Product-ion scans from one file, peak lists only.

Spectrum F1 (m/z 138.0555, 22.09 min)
138.0555  100
